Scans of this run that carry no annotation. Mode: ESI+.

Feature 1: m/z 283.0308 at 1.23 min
73.892: 47
84.081: 40
89.060: 85
110.060: 48
135.044: 43
138.056: 45
149.059: 62
152.070: 43
154.050: 44
176.108: 48
182.081: 49
209.094: 55
215.083: 47
219.113: 49
220.097: 89
221.129: 66
233.092: 90
237.087: 49
247.108: 89
251.102: 68
265.087: 41
265.118: 219
265.152: 61
266.104: 74
267.000: 133
268.978: 999

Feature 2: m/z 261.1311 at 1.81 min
69.034: 28
93.126: 26
119.086: 41
131.086: 53
133.101: 38
143.085: 46
145.065: 48
147.080: 28
150.092: 45
157.103: 38
159.081: 50
159.116: 39
171.117: 26
173.096: 54
187.075: 43
187.113: 47
189.091: 33
197.096: 43
201.091: 36
215.071: 50
215.107: 51
225.094: 25
229.098: 36
243.070: 38
243.113: 32
261.129: 999

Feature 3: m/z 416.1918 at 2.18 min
57.071: 93
74.097: 999
229.117: 56
291.005: 57
416.198: 192

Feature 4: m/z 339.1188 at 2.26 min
74.097: 576
123.081: 295
124.077: 282
131.086: 268
147.081: 276
149.060: 268
159.081: 387
161.096: 350
163.076: 278
173.096: 307
175.075: 349
177.091: 301
187.076: 368
190.087: 437
201.092: 314
203.107: 287
205.087: 334
215.071: 413
218.081: 264
247.101: 426
275.095: 355
279.135: 335
293.110: 515
293.151: 289
307.129: 341
321.107: 693
321.147: 796
339.115: 999

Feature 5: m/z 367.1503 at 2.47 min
74.097: 605
83.050: 347
143.085: 309
145.065: 254
157.102: 265
159.081: 266
171.081: 270
173.096: 344
185.097: 311
187.075: 372
201.091: 300
203.070: 273
215.070: 334
218.203: 382
229.086: 301
231.104: 329
257.083: 294
275.096: 383
285.111: 279
289.117: 301
303.088: 444
307.126: 297
317.112: 292
321.100: 313
335.123: 302
349.097: 322
349.139: 586
367.146: 999

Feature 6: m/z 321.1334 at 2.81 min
74.097: 611
105.070: 459
131.085: 461
143.085: 538
145.101: 468
157.101: 529
159.081: 793
171.080: 600
173.096: 884
185.096: 664
187.075: 584
187.112: 509
189.091: 509
201.091: 778
215.070: 818
215.107: 674
229.086: 743
229.122: 625
231.102: 462
243.104: 499
257.082: 677
257.117: 727
261.119: 499
275.092: 579
275.134: 620
289.118: 850
303.092: 457
303.132: 999

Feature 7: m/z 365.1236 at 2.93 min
74.097: 567
157.102: 333
159.081: 355
169.101: 310
173.096: 312
185.097: 302
187.075: 281
187.112: 291
189.091: 370
199.076: 329
201.092: 340
203.107: 287
213.091: 439
215.107: 310
217.086: 342
227.107: 446
255.102: 282
257.118: 286
259.099: 466
273.116: 391
287.097: 429
301.109: 493
305.110: 332
319.124: 464
329.107: 283
347.116: 641
347.160: 372
365.127: 999

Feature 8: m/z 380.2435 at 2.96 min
74.097: 280
93.070: 70
98.097: 159
107.086: 50
111.044: 150
124.113: 138
148.112: 48
150.128: 93
168.139: 999
184.169: 46
218.147: 95
246.113: 41
334.133: 41
344.114: 46
344.222: 208
348.107: 43
362.122: 104
362.233: 285
380.248: 891

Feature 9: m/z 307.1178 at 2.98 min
124.076: 516
140.070: 606
143.086: 617
145.065: 499
145.102: 915
147.080: 611
157.101: 583
159.080: 935
161.096: 685
171.080: 479
171.117: 481
173.060: 490
173.097: 857
175.075: 551
187.076: 635
187.112: 610
189.091: 479
201.090: 989
215.070: 492
215.105: 753
218.273: 839
243.102: 826
247.103: 505
261.116: 768
275.101: 583
275.139: 664
289.114: 999
289.153: 708

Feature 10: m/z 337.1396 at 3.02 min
110.060: 278
138.091: 476
157.101: 264
159.080: 383
171.080: 262
173.096: 335
175.075: 255
175.112: 237
185.096: 325
187.076: 287
187.112: 246
189.091: 293
201.091: 243
203.070: 337
213.090: 302
217.086: 269
227.106: 249
231.099: 348
245.081: 253
245.117: 242
259.101: 307
273.115: 307
277.113: 259
291.129: 375
301.151: 275
305.111: 342
319.124: 588
337.136: 999

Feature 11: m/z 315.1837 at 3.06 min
60.045: 112
74.097: 83
91.055: 70
93.070: 72
95.049: 68
95.086: 70
100.076: 148
105.070: 86
119.086: 90
130.042: 130
133.101: 81
143.086: 68
145.101: 69
147.081: 81
157.101: 69
185.097: 77
202.159: 80
209.097: 96
220.169: 83
223.114: 76
227.106: 91
241.086: 70
241.123: 67
261.196: 85
269.118: 80
279.206: 179
297.174: 150
315.182: 999

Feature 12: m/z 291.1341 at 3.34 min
119.086: 45
124.076: 999
131.086: 48
136.076: 75
143.085: 49
145.101: 65
147.081: 48
157.102: 82
159.080: 51
168.066: 70
171.080: 57
171.117: 48
173.096: 51
175.075: 51
185.097: 76
189.091: 56
199.075: 48
199.112: 52
202.122: 55
203.071: 48
203.107: 53
213.092: 53
229.132: 51
245.129: 875
246.112: 67
247.145: 92
273.118: 62
291.133: 545

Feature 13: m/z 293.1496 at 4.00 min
119.086: 307
124.076: 521
131.086: 256
133.102: 228
145.102: 321
147.081: 232
159.081: 378
159.117: 317
161.096: 242
173.097: 430
175.075: 258
175.112: 232
187.076: 417
187.112: 383
189.091: 212
191.107: 216
201.091: 291
201.128: 226
205.085: 290
215.071: 243
215.107: 221
229.123: 328
233.119: 215
247.097: 248
247.146: 554
248.128: 456
275.132: 237
293.148: 999

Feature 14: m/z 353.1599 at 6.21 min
74.097: 109
83.050: 86
93.070: 91
105.070: 93
107.086: 107
119.086: 133
131.085: 90
133.102: 98
135.081: 83
145.101: 141
152.044: 190
157.102: 151
159.081: 90
159.117: 134
161.097: 111
163.112: 93
169.101: 90
173.096: 132
187.112: 113
197.098: 85
201.091: 97
201.127: 89
215.107: 186
219.139: 106
229.122: 137
233.116: 91
257.119: 93
353.158: 999

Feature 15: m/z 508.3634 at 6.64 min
57.071: 106
74.097: 999
218.106: 56
394.258: 55
508.363: 744

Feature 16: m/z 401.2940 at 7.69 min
74.097: 999
119.086: 43
133.101: 48
157.101: 45
171.117: 41
183.163: 117
185.132: 45
195.118: 50
218.130: 185
227.107: 50
383.183: 56

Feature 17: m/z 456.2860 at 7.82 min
57.071: 66
74.097: 622
181.065: 999
238.123: 253
266.118: 287

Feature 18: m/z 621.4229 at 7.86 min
74.097: 999
147.186: 105
183.163: 410
185.160: 55

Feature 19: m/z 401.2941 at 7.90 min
57.071: 45
74.097: 999
109.065: 40
143.085: 51
183.162: 121
267.137: 46
303.318: 42
383.182: 41

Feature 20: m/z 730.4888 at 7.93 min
74.097: 999
147.185: 106
163.875: 47
183.162: 596
185.159: 136
219.206: 146

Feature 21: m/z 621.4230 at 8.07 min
74.097: 999
75.100: 41
147.186: 73
183.163: 404
185.160: 76
219.745: 109

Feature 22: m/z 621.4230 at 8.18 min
74.097: 999
147.185: 53
183.162: 485
185.159: 103
221.039: 73

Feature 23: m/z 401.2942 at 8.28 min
57.070: 41
74.097: 999
183.162: 133
218.139: 71
218.164: 81

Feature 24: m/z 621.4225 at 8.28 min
74.097: 999
147.186: 87
183.162: 404
185.159: 67
621.420: 514

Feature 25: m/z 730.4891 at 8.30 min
74.097: 999
76.926: 44
147.185: 84
183.162: 598
185.159: 101
217.953: 70
217.978: 138
338.215: 44
452.186: 48
616.494: 42

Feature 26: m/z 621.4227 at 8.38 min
74.097: 999
147.185: 78
183.162: 399
185.160: 85
220.019: 95
621.420: 388

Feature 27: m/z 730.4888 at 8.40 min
74.097: 999
147.186: 143
152.008: 43
183.163: 889
185.159: 210
219.024: 143
276.269: 43
292.228: 56
303.337: 53
519.397: 45
557.129: 45

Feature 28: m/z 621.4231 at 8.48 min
74.097: 999
75.101: 42
147.186: 84
183.163: 390
185.159: 151
222.194: 51
621.417: 89

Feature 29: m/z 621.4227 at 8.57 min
74.097: 999
147.186: 85
183.162: 429
185.159: 86
303.316: 46
621.414: 48

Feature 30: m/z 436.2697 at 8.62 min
57.071: 144
74.097: 999

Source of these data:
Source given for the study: environmental samples
Acquired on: Q Exactive HF
Preparation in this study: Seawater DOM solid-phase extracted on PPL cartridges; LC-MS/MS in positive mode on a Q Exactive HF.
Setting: ocean cast 43
Method: LC-MS/MS positive mode, Q Exactive HF
Material: seawater dissolved organic matter
Extract: PPL solid-phase extraction
Title: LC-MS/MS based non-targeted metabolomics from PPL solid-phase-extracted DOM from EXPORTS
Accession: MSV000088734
